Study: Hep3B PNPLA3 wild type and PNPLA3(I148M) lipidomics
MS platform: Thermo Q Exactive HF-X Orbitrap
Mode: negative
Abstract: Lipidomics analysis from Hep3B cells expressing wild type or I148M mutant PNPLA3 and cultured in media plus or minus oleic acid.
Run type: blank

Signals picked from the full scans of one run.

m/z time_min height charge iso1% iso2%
326.188 24.36 2.9e4 - - -
774.644 24.37 4.0e4 - - -
1126.005 24.37 3.8e4 - - -
441.395 24.37 3.5e4 - - -
217.013 24.37 3.4e4 - - -
479.447 24.37 3.4e4 - - -
451.416 24.37 2.7e4 - - -
513.416 24.37 2.5e4 - - -
243.124 24.37 2.0e4 - - -
529.472 24.39 6.1e4 - - -
410.951 24.39 4.1e4 - - -
514.893 24.39 3.5e4 - - -
624.938 24.39 3.2e4 - - -
1030.874 24.39 3.0e4 - - -
831.648 24.40 3.6e4 - - -
658.961 24.40 3.4e4 - - -
497.421 24.40 3.4e4 - - -
815.563 24.41 4.5e4 - - -
384.921 24.41 3.5e4 - - -
1017.837 24.43 4.7e4 - - -
595.568 24.43 3.9e4 - - -
764.608 24.43 3.7e4 - - -
290.946 24.43 2.6e4 - - -
229.144 24.43 2.4e4 - - -
1142.847 24.44 4.8e4 - - -
741.570 24.44 4.5e4 - - -
705.573 24.44 2.8e4 - - -
437.400 24.44 2.8e4 - - -
636.638 24.44 2.8e4 - - -
782.612 24.44 2.7e4 - - -
542.466 24.44 2.6e4 - - -
713.538 24.46 5.2e4 - - -
557.503 24.46 5.1e4 - - -
1079.859 24.46 4.2e4 1 80 -
249.031 24.46 3.8e4 - - -
599.508 24.47 4.8e4 - - -
359.071 24.47 3.7e4 - - -
507.478 24.47 3.1e4 - - -
823.623 24.47 2.9e4 - - -
506.982 24.47 2.9e4 - - -
593.443 24.49 3.2e4 - - -
510.881 24.49 3.1e4 - - -
888.922 24.49 2.8e4 - - -
407.169 24.50 3.9e4 - - -
285.207 24.50 3.1e4 - - -
249.032 24.52 4.6e4 - - -
613.566 24.52 4.6e4 - - -
482.336 24.52 3.3e4 - - -
562.896 24.52 2.4e4 - - -
674.935 24.53 2.4e4 - - -
723.627 24.55 4.8e4 - - -
369.965 24.56 6.5e4 - - -
297.059 24.56 3.9e4 - - -
212.999 24.56 2.6e4 - - -
1097.975 24.58 3.8e4 - - -
1127.007 24.58 3.1e4 - - -
701.616 24.58 3.0e4 - - -
233.154 24.58 2.7e4 - - -
230.986 24.58 2.5e4 - - -
297.925 24.59 3.7e4 - - -
795.635 24.61 4.2e4 - - -
752.721 24.61 4.1e4 - - -
779.749 24.61 4.0e4 - - -
341.306 24.61 3.6e4 - - -
578.869 24.61 3.4e4 - - -
714.540 24.61 3.1e4 - - -
800.613 24.61 2.7e4 - - -
261.010 24.62 4.0e4 - - -
708.900 24.62 3.7e4 - - -
641.598 24.62 2.8e4 - - -
795.588 24.64 6.3e4 - - -
650.516 24.64 5.2e4 - - -
678.548 24.64 4.7e4 - - -
1018.841 24.64 3.7e4 - - -
497.458 24.64 3.6e4 - - -
549.525 24.64 3.4e4 - - -
299.259 24.64 3.0e4 - - -
209.118 24.64 2.3e4 - - -
248.887 24.65 4.4e4 - - -
232.980 24.65 3.6e4 - - -
525.452 24.65 3.1e4 - - -
358.933 24.65 2.8e4 - - -
426.404 24.66 6.9e4 - - -
215.128 24.66 3.3e4 - - -
287.866 24.66 3.2e4 - - -
774.646 24.66 3.0e4 - - -
453.014 24.66 2.4e4 - - -
333.938 24.66 2.3e4 - - -
535.434 24.66 2.1e4 - - -
420.976 24.68 5.5e4 - - -
841.627 24.68 4.3e4 - - -
686.509 24.68 3.9e4 - - -
479.447 24.68 3.1e4 - - -
566.903 24.68 3.0e4 - - -
319.024 24.68 3.0e4 - - -
226.911 24.68 2.8e4 - - -
624.938 24.68 2.7e4 - - -
226.985 24.68 2.4e4 - - -
387.011 24.69 4.2e4 - - -
741.570 24.69 3.9e4 - - -
556.950 24.69 3.7e4 - - -
204.041 24.69 3.4e4 - - -
683.606 24.69 2.9e4 - - -
571.476 24.71 6.0e4 - - -
857.572 24.71 4.0e4 - - -
384.921 24.71 3.5e4 - - -
719.729 24.71 3.4e4 - - -
653.609 24.71 3.3e4 - - -
521.494 24.71 3.1e4 - - -
615.503 24.71 3.0e4 - - -
817.839 24.72 2.7e4 - - -
214.232 24.74 7.1e4 - - -
724.874 24.74 4.5e4 - - -
543.444 24.74 4.3e4 - - -
280.898 24.74 3.4e4 - - -
688.958 24.74 3.4e4 - - -
451.416 24.74 2.9e4 - - -
1008.902 24.74 2.8e4 - - -
795.635 24.75 4.5e4 - - -
563.466 24.75 3.7e4 - - -
362.876 24.75 3.1e4 - - -
831.647 24.75 2.8e4 - - -
724.690 24.77 5.5e4 - - -
257.052 24.77 3.3e4 - - -
693.652 24.77 2.5e4 - - -
484.445 24.78 3.7e4 - - -
419.920 24.78 2.1e4 - - -
638.594 24.80 4.0e4 - - -
503.936 24.80 3.4e4 - - -
796.591 24.80 3.0e4 - - -
226.985 24.80 2.9e4 - - -
601.523 24.80 2.7e4 - - -
215.005 24.81 6.1e4 - - -
629.444 24.81 5.3e4 - - -
1017.837 24.81 4.3e4 - - -
503.882 24.81 3.8e4 - - -
562.896 24.81 3.8e4 - - -
541.464 24.83 6.3e4 - - -
636.639 24.83 4.0e4 - - -
250.109 24.83 3.1e4 - - -
682.900 24.83 2.8e4 - - -
239.129 24.83 2.7e4 - - -
290.946 24.83 2.5e4 - - -
1141.843 24.84 4.3e4 - - -
319.023 24.86 3.1e4 - - -
463.326 24.86 2.8e4 - - -
577.557 24.86 2.4e4 - - -
624.869 24.86 2.1e4 - - -
249.033 24.87 4.9e4 - - -
351.933 24.87 4.8e4 - - -
723.628 24.87 3.9e4 - - -
650.654 24.87 3.3e4 - - -
479.447 24.87 3.2e4 - - -
526.475 24.87 2.5e4 - - -
230.986 24.87 2.5e4 - - -
483.470 24.87 2.3e4 - - -
351.987 24.89 4.4e4 - - -
290.866 24.89 3.7e4 - - -
708.901 24.89 3.1e4 - - -
623.599 24.89 3.0e4 - - -
299.259 24.89 2.7e4 - - -
477.334 24.89 2.0e4 - - -
598.549 24.90 4.6e4 - - -
615.503 24.90 3.8e4 - - -
443.373 24.90 3.7e4 - - -
779.749 24.90 3.6e4 - - -
585.344 24.90 3.0e4 - - -
1013.878 24.90 2.8e4 - - -
549.525 24.90 2.8e4 - - -
313.275 24.90 2.6e4 - - -
685.506 24.92 5.9e4 1 42 -
1030.875 24.92 3.1e4 - - -
243.160 24.92 3.0e4 - - -
613.566 24.92 2.8e4 - - -
284.867 24.92 2.7e4 - - -
774.645 24.92 2.7e4 - - -
271.191 24.92 2.2e4 - - -
659.453 24.93 3.2e4 - - -
738.583 24.94 6.3e4 - - -
781.608 24.94 5.2e4 - - -
429.357 24.94 3.9e4 - - -
795.635 24.94 3.8e4 - - -
624.937 24.94 3.5e4 - - -
686.593 24.94 3.4e4 - - -
530.310 24.94 3.1e4 - - -
297.059 24.94 3.1e4 - - -
271.228 24.94 3.0e4 - - -
525.490 24.94 2.4e4 - - -
845.535 24.94 2.3e4 - - -
840.622 24.96 6.9e4 - - -
716.616 24.96 4.6e4 - - -
465.431 24.96 3.9e4 - - -
595.568 24.96 3.2e4 - - -
641.598 24.96 3.0e4 - - -
421.226 24.96 3.0e4 - - -
437.400 24.96 2.5e4 - - -
451.416 24.96 2.5e4 - - -
385.952 24.96 2.0e4 - - -
257.140 24.96 2.0e4 - - -
622.623 24.97 4.4e4 - - -
823.623 24.97 4.0e4 - - -
469.426 24.97 3.9e4 - - -
419.920 24.97 3.6e4 - - -
217.013 24.97 3.6e4 - - -
232.980 24.97 3.3e4 - - -
330.036 24.97 3.1e4 - - -
248.887 24.97 3.0e4 - - -
302.833 24.97 2.7e4 - - -
456.414 24.97 2.2e4 - - -
285.001 24.99 5.0e4 - - -
229.108 24.99 3.7e4 - - -
297.925 24.99 3.4e4 - - -
202.030 24.99 3.1e4 - - -
313.971 24.99 2.8e4 - - -
658.478 24.99 2.8e4 - - -
1142.845 25.00 4.4e4 - - -
816.565 25.00 3.4e4 - - -
201.940 25.02 4.6e4 - - -
229.090 25.02 4.2e4 - - -
274.088 25.03 7.4e4 - - -
475.886 25.03 7.3e4 - - -
229.916 25.03 4.5e4 - - -
578.869 25.03 3.0e4 - - -
571.869 25.03 3.0e4 - - -
506.982 25.03 2.9e4 - - -
550.930 25.03 2.5e4 - - -
308.916 25.03 2.3e4 - - -
702.879 25.05 6.9e4 - - -
530.867 25.05 6.8e4 - - -
808.834 25.05 6.7e4 - - -
718.854 25.05 6.7e4 - - -
552.859 25.05 6.6e4 - - -
216.981 25.05 6.6e4 - - -
439.888 25.05 6.5e4 - - -
260.036 25.05 6.2e4 - - -
203.928 25.05 6.1e4 - - -
598.855 25.05 5.9e4 - - -
503.882 25.05 5.7e4 - - -
608.892 25.05 5.3e4 - - -
786.843 25.05 5.2e4 - - -
383.880 25.05 5.0e4 - - -
472.916 25.05 5.0e4 - - -
330.899 25.05 4.7e4 - - -
412.852 25.05 4.6e4 - - -
488.892 25.05 4.5e4 - - -
451.868 25.05 4.4e4 - - -
254.917 25.05 4.2e4 - - -
543.874 25.05 4.1e4 - - -
676.879 25.05 3.8e4 - - -
393.894 25.05 3.8e4 - - -
507.876 25.05 3.7e4 - - -
407.899 25.05 3.6e4 - - -
600.854 25.05 3.4e4 - - -
339.912 25.05 3.3e4 - - -
315.893 25.05 3.0e4 - - -
532.867 25.05 2.8e4 - - -
876.823 25.05 2.5e4 - - -
326.905 25.06 6.9e4 - - -
300.920 25.06 6.9e4 - - -
336.942 25.06 6.6e4 - - -
404.930 25.06 6.4e4 - - -
258.917 25.06 6.3e4 - - -
268.954 25.06 5.8e4 - - -
560.886 25.06 5.7e4 - - -
346.967 25.06 5.4e4 - - -
464.878 25.06 5.2e4 - - -
348.896 25.06 5.1e4 - - -
262.912 25.06 4.8e4 - - -
210.992 25.06 4.6e4 - - -
620.846 25.06 4.4e4 - - -
246.936 25.06 4.1e4 - - -
432.926 25.06 4.0e4 - - -
278.980 25.06 3.9e4 - - -
688.833 25.06 3.9e4 - - -
540.905 25.06 3.9e4 - - -
628.874 25.06 3.3e4 - - -
398.886 25.06 3.2e4 - - -
556.880 25.06 3.1e4 - - -
544.909 25.06 3.0e4 - - -
458.860 25.06 2.8e4 - - -
692.855 25.06 2.6e4 - - -
322.904 25.06 2.4e4 - - -
644.851 25.06 2.3e4 - - -
424.911 25.08 7.0e4 - - -
492.899 25.08 6.2e4 - - -
408.934 25.08 5.3e4 - - -
257.919 25.08 4.8e4 - - -
317.917 25.08 4.2e4 - - -
246.960 25.08 4.2e4 - - -
325.906 25.08 4.1e4 - - -
340.946 25.08 3.6e4 - - -
306.909 25.08 3.1e4 - - -
333.895 25.08 2.9e4 - - -
429.877 25.08 2.1e4 - - -
274.957 25.09 3.4e4 - - -
214.231 25.09 3.3e4 - - -
246.093 25.11 3.9e4 - - -
366.906 25.14 7.3e4 - - -
247.983 25.14 6.8e4 - - -
365.884 25.14 6.5e4 - - -
285.909 25.14 6.0e4 - - -
511.792 25.14 5.8e4 - - -
235.085 25.14 5.5e4 - - -
535.793 25.14 5.4e4 - - -
361.890 25.14 5.3e4 - - -
209.926 25.14 4.8e4 - - -
239.903 25.14 4.6e4 - - -
420.842 25.14 4.1e4 - - -
508.876 25.14 3.8e4 - - -
237.930 25.14 3.7e4 - - -
465.787 25.14 3.2e4 - - -
576.864 25.14 3.0e4 - - -
275.880 25.14 2.7e4 - - -
237.080 25.14 2.5e4 - - -
231.918 25.14 2.2e4 - - -
440.889 25.16 5.6e4 - - -
418.894 25.16 2.7e4 - - -
486.882 25.16 2.3e4 - - -
214.879 25.19 7.4e4 - - -
217.112 25.19 6.9e4 1 10 -
258.872 25.19 4.5e4 - - -
319.889 25.19 3.4e4 - - -
220.913 25.19 3.2e4 - - -
288.900 25.19 2.0e4 - - -
212.895 25.20 6.0e4 - - -
256.874 25.20 5.0e4 - - -
236.759 25.20 4.9e4 - - -
570.847 25.20 4.1e4 - - -
256.955 25.20 3.3e4 - - -
203.936 25.20 2.6e4 - - -
502.860 25.22 4.7e4 - - -
230.956 25.22 3.4e4 - - -
638.835 25.22 2.6e4 - - -
308.907 25.24 3.5e4 - - -
452.845 25.24 2.0e4 - - -
324.882 25.25 3.8e4 - - -
632.818 25.25 2.2e4 - - -
520.832 25.25 2.2e4 - - -
390.871 27.99 2.5e4 1 21 -
